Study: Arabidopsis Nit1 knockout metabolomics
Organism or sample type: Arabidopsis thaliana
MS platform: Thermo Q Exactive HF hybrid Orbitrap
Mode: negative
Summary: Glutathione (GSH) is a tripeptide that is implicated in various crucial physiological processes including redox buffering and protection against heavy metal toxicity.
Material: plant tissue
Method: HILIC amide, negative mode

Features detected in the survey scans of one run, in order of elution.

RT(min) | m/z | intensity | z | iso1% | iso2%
6.31 | 506.120 | 7.3e5 | - | - | -
6.31 | 473.203 | 4.6e5 | - | - | -
6.31 | 375.116 | 4.3e5 | - | - | -
6.31 | 262.037 | 3.2e5 | - | - | -
6.31 | 96.519 | 3.1e5 | - | - | -
6.32 | 100.932 | 1.1e6 | - | - | -
6.32 | 144.922 | 3.6e5 | - | - | -
6.32 | 132.867 | 4.9e5 | - | - | -
6.33 | 523.161 | 3.0e6 | 1 | 23 | -
6.33 | 133.050 | 1.2e6 | - | - | -
6.33 | 166.050 | 3.1e5 | - | - | -
6.33 | 115.920 | 2.8e5 | - | - | -
6.34 | 242.052 | 4.8e5 | - | - | -
6.34 | 179.056 | 3.6e5 | - | - | -
6.34 | 663.209 | 3.8e6 | 1 | 32 | 8
6.34 | 514.157 | 1.9e6 | 1 | 27 | -
6.34 | 340.076 | 1.2e6 | 1 | 16 | -
6.34 | 693.220 | 8.8e5 | - | - | -
6.34 | 531.100 | 7.8e5 | 1 | 18 | -
6.34 | 231.932 | 7.2e5 | - | - | -
6.34 | 544.168 | 5.4e5 | - | - | -
6.34 | 145.013 | 4.8e5 | - | - | -
6.34 | 615.248 | 4.5e5 | 1 | 38 | -
6.34 | 224.064 | 4.4e5 | - | - | -
6.34 | 498.162 | 2.9e5 | - | - | -
6.35 | 468.152 | 7.7e5 | 1 | 22 | -
6.35 | 214.880 | 4.7e5 | - | - | -
6.38 | 666.245 | 1.6e6 | 1 | 35 | -
6.38 | 79.956 | 1.0e6 | - | - | -
6.38 | 427.198 | 8.9e5 | 1 | 23 | -
6.38 | 139.984 | 4.2e5 | - | - | -
6.38 | 471.187 | 2.8e5 | - | - | -
6.38 | 241.899 | 4.3e5 | - | - | -
6.38 | 213.078 | 3.4e5 | - | - | -
6.40 | 617.263 | 2.2e6 | 1 | 33 | 8
6.40 | 812.321 | 1.0e6 | 1 | 50 | 17
6.40 | 475.219 | 6.7e5 | 1 | 27 | -
6.40 | 481.060 | 6.1e5 | 1 | 16 | -
6.40 | 101.023 | 5.7e5 | - | - | -
6.40 | 356.102 | 4.4e5 | 1 | 17 | -
6.40 | 668.261 | 4.1e5 | 1 | 28 | -
6.40 | 89.023 | 4.0e5 | - | - | -
6.40 | 682.240 | 3.5e5 | 1 | 29 | -
6.41 | 423.095 | 2.1e6 | 1 | 14 | 4
6.41 | 528.176 | 7.0e5 | 1 | 23 | -
6.41 | 353.109 | 3.7e5 | - | - | -
6.41 | 335.135 | 1.1e6 | 1 | 14 | -
6.41 | 145.991 | 6.1e5 | - | - | -
6.41 | 99.044 | 5.5e5 | - | - | -
6.41 | 396.115 | 3.5e5 | 1 | 16 | -
6.43 | 99.008 | 6.7e5 | - | - | -
6.43 | 366.050 | 3.1e5 | - | - | -
6.43 | 166.017 | 2.9e5 | - | - | -
6.44 | 162.048 | 1.2e6 | - | - | -
6.44 | 228.037 | 9.5e5 | 1 | 7 | -
6.44 | 609.147 | 8.0e5 | 1 | 33 | 7
6.44 | 804.205 | 7.4e5 | 1 | 32 | 13
6.44 | 223.097 | 6.9e5 | 1 | 13 | -
6.44 | 258.062 | 5.8e5 | 1 | 13 | -
6.44 | 100.003 | 5.3e5 | - | - | -
6.44 | 323.135 | 4.6e5 | 1 | 13 | -
6.44 | 179.107 | 4.1e5 | 1 | 14 | -
6.44 | 327.130 | 3.8e5 | 1 | 16 | -
6.45 | 144.029 | 2.7e6 | 1 | 6 | -
6.45 | 546.177 | 1.7e6 | 1 | 27 | 5
6.45 | 351.120 | 1.5e6 | 1 | 16 | -
6.45 | 336.058 | 9.6e5 | 1 | 14 | -
6.45 | 414.116 | 8.1e5 | 1 | 19 | -
6.46 | 91.002 | 1.9e6 | 1 | 3 | 1
6.46 | 500.157 | 7.6e5 | 1 | 30 | -
6.46 | 473.167 | 5.6e5 | 1 | 23 | -
6.46 | 695.214 | 3.4e5 | 1 | 31 | -
6.46 | 429.177 | 3.1e5 | 1 | 31 | -
6.46 | 166.017 | 9.8e5 | 1 | 4 | -
6.48 | 133.050 | 1.6e6 | 1 | 6 | -
6.48 | 99.044 | 8.3e5 | 1 | 7 | -
6.48 | 99.008 | 7.9e5 | - | - | -
6.48 | 101.023 | 6.2e5 | - | - | -
6.48 | 473.203 | 3.6e5 | 1 | 24 | -
6.48 | 112.987 | 3.2e5 | - | - | -
6.48 | 332.063 | 3.0e5 | - | - | -
6.49 | 236.005 | 1.6e6 | 1 | 7 | -
6.49 | 264.088 | 9.8e5 | 1 | 12 | -
6.49 | 353.073 | 8.3e5 | 1 | 14 | -
6.49 | 419.092 | 6.7e5 | 1 | 17 | -
6.49 | 111.008 | 4.3e5 | - | - | -
6.49 | 325.078 | 3.1e5 | 1 | 11 | -
6.49 | 363.109 | 3.1e5 | 1 | 20 | -
6.49 | 112.984 | 3.1e5 | - | - | -
6.49 | 256.020 | 3.0e5 | - | - | -
6.51 | 255.019 | 8.7e5 | - | - | -
6.51 | 252.147 | 5.2e5 | 1 | 14 | -
6.52 | 369.083 | 8.7e5 | 1 | 16 | -
6.52 | 404.070 | 4.3e5 | 1 | 13 | -
6.54 | 133.050 | 1.5e6 | - | - | -
6.54 | 343.067 | 9.8e5 | 1 | 15 | -
6.54 | 442.129 | 8.1e5 | - | - | -
6.54 | 310.069 | 4.6e5 | - | - | -
6.54 | 279.027 | 3.7e5 | - | - | -
6.54 | 160.040 | 2.8e5 | - | - | -
6.55 | 285.062 | 4.0e6 | 1 | 12 | -
6.55 | 247.072 | 2.3e6 | 1 | 14 | -
6.55 | 187.860 | 7.2e5 | - | - | -
6.55 | 111.008 | 6.5e5 | - | - | -
6.55 | 546.177 | 4.0e5 | - | - | -
6.55 | 189.857 | 4.0e5 | - | - | -
6.55 | 85.028 | 2.8e5 | - | - | -
6.56 | 255.822 | 1.8e6 | - | - | -
6.56 | 257.819 | 1.6e6 | - | - | -
6.56 | 153.868 | 7.1e5 | - | - | -
6.56 | 259.816 | 5.3e5 | - | - | -
6.56 | 193.815 | 3.7e5 | - | - | -
6.56 | 310.034 | 3.7e5 | - | - | -
6.56 | 274.057 | 3.5e5 | - | - | -
6.56 | 172.061 | 3.3e5 | - | - | -
6.56 | 172.842 | 2.8e5 | - | - | -
6.57 | 96.959 | 1.8e6 | - | - | -
6.57 | 205.839 | 7.9e5 | - | - | -
6.57 | 207.836 | 7.5e5 | - | - | -
6.57 | 135.894 | 4.3e5 | - | - | -
6.57 | 215.868 | 2.8e5 | - | - | -
6.58 | 351.120 | 3.3e6 | 1 | 15 | -
6.58 | 572.061 | 8.1e5 | 1 | 17 | 17
6.58 | 132.867 | 4.7e5 | - | - | -
6.58 | 111.008 | 2.5e6 | - | - | -
6.58 | 100.932 | 8.0e5 | - | - | -
6.58 | 354.156 | 7.6e5 | 1 | 21 | -
6.58 | 496.098 | 4.5e5 | 1 | 31 | -
6.58 | 492.307 | 4.1e5 | - | - | -
6.58 | 717.218 | 3.1e5 | - | - | -
6.59 | 142.998 | 4.7e6 | - | - | -
6.59 | 96.959 | 1.3e6 | - | - | -
6.59 | 123.026 | 1.2e6 | - | - | -
6.59 | 71.012 | 1.0e6 | - | - | -
6.59 | 136.891 | 9.6e5 | - | - | -
6.59 | 250.094 | 9.6e5 | 1 | 10 | -
6.59 | 85.028 | 9.5e5 | - | - | -
6.59 | 226.012 | 8.9e5 | - | - | -
6.59 | 100.003 | 8.8e5 | - | - | -
6.59 | 123.029 | 5.8e5 | - | - | -
6.59 | 371.099 | 4.5e5 | 1 | 13 | -
6.59 | 301.020 | 4.4e5 | - | - | -
6.59 | 548.178 | 4.1e5 | - | - | -
6.59 | 226.936 | 3.9e5 | - | - | -
6.59 | 227.061 | 3.9e5 | - | - | -
6.59 | 214.071 | 3.1e5 | - | - | -
6.59 | 369.083 | 3.0e5 | - | - | -
6.59 | 209.989 | 2.9e5 | - | - | -
6.59 | 228.009 | 2.9e5 | - | - | -
6.60 | 263.023 | 2.7e6 | - | - | -
6.60 | 427.161 | 2.2e6 | 1 | 24 | -
6.60 | 223.097 | 1.7e6 | 1 | 16 | -
6.60 | 471.151 | 1.5e6 | 1 | 20 | -
6.60 | 609.147 | 1.4e6 | 1 | 24 | 5
6.60 | 179.107 | 8.7e5 | 1 | 19 | -
6.60 | 317.101 | 8.5e5 | - | - | -
6.60 | 80.974 | 7.0e5 | - | - | -
6.60 | 563.177 | 6.7e5 | - | - | -
6.60 | 273.075 | 5.8e5 | - | - | -
6.60 | 645.124 | 3.2e5 | - | - | -
6.60 | 607.168 | 2.9e5 | - | - | -
6.60 | 84.777 | 2.9e5 | - | - | -
6.60 | 252.074 | 2.7e5 | - | - | -
6.61 | 92.927 | 1.2e6 | - | - | -
6.62 | 373.081 | 1.1e6 | 1 | 18 | -
6.62 | 367.094 | 1.0e6 | 1 | 19 | -
6.62 | 139.998 | 4.1e5 | - | - | -
6.62 | 99.008 | 4.0e6 | - | - | -
6.62 | 220.028 | 1.6e6 | - | - | -
6.62 | 375.070 | 2.9e5 | - | - | -
6.63 | 70.945 | 7.3e5 | - | - | -
6.63 | 82.971 | 4.6e5 | - | - | -
6.63 | 183.015 | 4.3e5 | - | - | -
6.63 | 132.922 | 2.9e5 | - | - | -
6.63 | 103.002 | 2.9e5 | - | - | -
6.64 | 191.034 | 1.5e6 | 1 | 13 | -
6.64 | 136.891 | 1.1e6 | - | - | -
6.64 | 353.172 | 6.6e5 | 1 | 20 | -
6.64 | 72.942 | 6.5e5 | - | - | -
6.64 | 362.065 | 4.6e5 | - | - | -
6.64 | 731.198 | 3.7e5 | - | - | -
6.64 | 174.946 | 3.5e5 | - | - | -
6.64 | 389.124 | 3.1e5 | - | - | -
6.65 | 142.998 | 4.2e6 | 1 | 5 | -
6.65 | 129.018 | 3.9e6 | 1 | 5 | -
6.65 | 134.894 | 3.5e6 | - | - | -
6.65 | 100.003 | 3.1e6 | - | - | -
6.65 | 92.927 | 2.5e6 | - | - | -
6.65 | 112.987 | 2.2e6 | 1 | 6 | -
6.65 | 117.018 | 1.8e6 | - | - | -
6.65 | 208.934 | 1.8e6 | - | - | -
6.65 | 96.968 | 1.5e6 | - | - | -
6.65 | 175.024 | 1.4e6 | 1 | 6 | -
6.65 | 145.013 | 1.4e6 | - | - | -
6.65 | 228.037 | 1.0e6 | - | - | -
6.65 | 215.032 | 9.7e5 | 1 | 8 | 42
6.65 | 163.024 | 9.4e5 | - | - | -
6.65 | 87.007 | 8.3e5 | - | - | -
6.65 | 147.029 | 7.9e5 | - | - | -
6.65 | 219.014 | 7.7e5 | - | - | -
